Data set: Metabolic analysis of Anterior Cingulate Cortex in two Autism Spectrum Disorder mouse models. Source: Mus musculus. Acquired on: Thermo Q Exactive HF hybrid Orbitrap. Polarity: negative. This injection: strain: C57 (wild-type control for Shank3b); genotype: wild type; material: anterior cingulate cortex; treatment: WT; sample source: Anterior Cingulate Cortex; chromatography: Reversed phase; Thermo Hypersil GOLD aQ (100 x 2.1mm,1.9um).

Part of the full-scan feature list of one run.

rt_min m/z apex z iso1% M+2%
12.27 934.8715 3.9e5 - - -
12.27 297.0480 2.8e5 - - -
12.27 882.6704 2.7e5 - - -
12.27 993.6241 2.6e5 - - -
12.27 208.9220 2.0e5 - - -
12.27 1122.3139 1.8e5 - - -
12.27 1202.3333 1.7e5 - - -
12.27 1055.6636 1.7e5 - - -
12.27 801.2237 1.4e5 - - -
12.27 798.4165 1.2e5 - - -
12.27 1059.0338 1.2e5 - - -
12.27 1294.7484 9.9e4 - - -
12.28 235.0394 3.0e5 - - -
12.28 989.8631 2.3e5 - - -
12.28 246.0630 2.3e5 - - -
12.28 1055.4749 2.3e5 - - -
12.28 1055.7257 1.9e5 - - -
12.28 195.0269 1.9e5 - - -
12.28 801.1736 1.7e5 - - -
12.28 841.0836 1.5e5 - - -
12.28 801.2691 1.5e5 - - -
12.28 986.6936 1.5e5 - - -
12.28 1051.5428 1.2e5 - - -
12.29 1125.7727 1.6e5 - - -
12.29 1202.5490 1.5e5 - - -
12.29 844.1786 1.4e5 - - -
12.29 885.8260 2.7e5 - - -
12.29 153.0160 2.1e5 - - -
12.29 803.8381 1.7e5 - - -
12.29 290.0702 1.3e5 - - -
12.29 1299.0513 1.2e5 - - -
12.29 1210.1791 1.1e5 - - -
12.29 1347.3956 1.0e5 - - -
12.30 243.9587 8.3e5 - - -
12.30 276.0544 6.9e5 - - -
12.30 218.9586 5.4e5 - - -
12.30 234.0430 3.5e5 - - -
12.30 258.9705 2.5e5 - - -
12.30 177.0167 2.1e5 - - -
12.30 245.9549 1.9e5 - - -
